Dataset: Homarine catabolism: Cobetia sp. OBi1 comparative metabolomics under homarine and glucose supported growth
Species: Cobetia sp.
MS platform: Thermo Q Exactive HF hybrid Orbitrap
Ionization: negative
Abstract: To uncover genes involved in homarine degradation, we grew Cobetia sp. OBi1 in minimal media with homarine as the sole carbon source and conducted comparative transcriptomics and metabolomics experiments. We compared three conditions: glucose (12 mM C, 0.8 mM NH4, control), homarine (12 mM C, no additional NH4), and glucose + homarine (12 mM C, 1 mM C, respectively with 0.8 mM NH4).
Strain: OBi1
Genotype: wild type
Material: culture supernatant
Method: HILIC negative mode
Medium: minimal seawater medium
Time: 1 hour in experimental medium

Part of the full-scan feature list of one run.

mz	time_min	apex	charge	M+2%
132.056	17.31	1.7e6	-	-
150.067	17.31	6.4e5	-	-
107.036	17.33	1.4e6	-	-
61.987	17.34	2.3e6	-	-
80.964	17.40	1.2e6	-	-
61.987	17.78	2.4e6	-	-
83.024	17.83	2.7e6	-	-
91.029	17.83	1.5e6	-	-
145.051	17.83	1.4e6	-	-
136.051	17.83	1.0e6	-	-
148.051	17.83	8.5e5	-	-
122.035	17.83	8.1e5	-	-
66.009	17.83	6.4e5	-	-
107.035	17.84	2.8e6	-	-
132.056	17.84	1.5e6	-	-
131.035	17.84	8.9e5	-	-
105.045	17.84	7.0e5	-	-
130.040	17.84	6.8e5	-	-
171.067	17.84	6.3e5	-	-
121.051	17.84	6.2e5	-	-
90.970	17.86	8.1e5	-	-
90.970	17.99	8.1e5	-	-
80.964	18.00	9.9e5	-	-
61.987	18.02	2.3e6	-	-
120.056	18.06	7.6e5	-	-
61.987	18.22	2.2e6	-	-
65.013	18.27	1.1e6	-	-
90.970	18.32	8.4e5	-	-
61.987	18.38	2.2e6	-	-
91.029	18.38	1.3e6	1	-
122.035	18.40	7.4e5	-	-
61.987	18.57	2.1e6	-	-
61.987	18.73	2.2e6	-	-
80.964	18.81	1.0e6	-	-
91.029	18.82	1.1e6	-	-
90.970	18.97	8.9e5	-	-
61.987	19.01	2.6e6	-	-
80.964	19.06	9.0e5	-	-
107.035	19.11	2.6e6	-	-
92.024	19.11	9.7e5	-	-
120.056	19.11	7.3e5	-	-
81.045	19.11	6.4e5	-	-
130.040	19.11	5.7e5	-	-
83.024	19.12	2.6e6	1	-
82.029	19.12	7.9e5	-	-
66.009	19.12	5.6e5	-	-
94.992	19.23	8.5e5	-	-
122.035	19.30	9.4e5	-	-
136.051	19.30	9.0e5	-	-
66.009	19.30	6.4e5	-	-
107.024	19.31	5.9e5	-	-
134.035	19.34	9.6e5	-	-
61.987	19.42	2.1e6	-	-
90.970	19.50	8.9e5	-	-
83.024	19.53	3.7e6	-	-
91.029	19.53	2.1e6	1	-
132.056	19.53	2.0e6	-	-
136.051	19.53	1.4e6	-	-
92.024	19.53	1.4e6	-	-
122.035	19.53	1.2e6	1	-
66.009	19.53	8.7e5	-	-
124.051	19.53	6.4e5	-	-
65.997	19.53	6.1e5	-	-
90.009	19.53	5.8e5	-	-
107.043	19.53	5.7e5	1	-
108.019	19.53	5.7e5	-	-
121.040	19.53	5.5e5	-	-
61.987	19.59	2.0e6	-	-
91.029	19.63	1.5e6	-	-
61.996	19.64	7.8e5	-	-
61.987	19.66	2.1e6	-	-
61.987	19.74	2.0e6	-	-
91.029	19.91	1.8e6	-	-
66.009	19.91	7.6e5	-	-
132.056	19.94	1.8e6	-	-
120.056	19.94	9.0e5	-	-
61.987	19.96	2.4e6	-	-
90.009	19.96	7.1e5	-	-
61.987	20.24	2.0e6	-	-
61.987	20.28	2.2e6	-	-
135.944	20.63	8.1e5	-	-
90.970	20.75	1.0e6	-	-
94.992	20.77	1.0e6	-	-
61.987	20.85	1.9e6	-	-
91.029	21.05	1.4e6	-	-
61.987	21.06	1.8e6	-	-
80.964	21.09	1.1e6	-	-
61.987	21.16	2.0e6	-	-
82.029	21.19	1.2e6	-	-
124.051	21.19	7.1e5	-	-
80.964	21.23	9.2e5	-	-
90.970	21.25	9.2e5	-	-
107.035	21.28	3.5e6	-	-
131.035	21.28	9.9e5	1	-
120.056	21.28	9.5e5	-	-
118.040	21.28	8.6e5	-	-
106.040	21.30	9.1e6	1	-
132.056	21.30	1.9e6	-	-
91.029	21.30	1.6e6	-	-
105.045	21.30	9.3e5	-	-
133.051	21.30	5.7e5	-	-
83.024	21.34	3.4e6	-	-
61.987	21.34	1.9e6	-	-
65.013	21.34	1.7e6	-	-
122.035	21.34	1.2e6	-	-
66.009	21.34	9.1e5	-	-
91.029	21.40	2.0e6	-	-
61.987	21.51	2.0e6	-	-
136.051	21.61	1.3e6	-	-
148.051	21.61	1.3e6	-	-
122.035	21.61	1.3e6	-	-
61.987	21.62	1.9e6	-	-
123.055	21.75	6.1e5	-	-
132.056	21.76	1.9e6	-	-
163.062	21.78	1.0e6	1	-
105.045	21.78	8.4e5	-	-
83.024	21.82	3.8e6	-	-
61.987	21.84	2.0e6	-	-
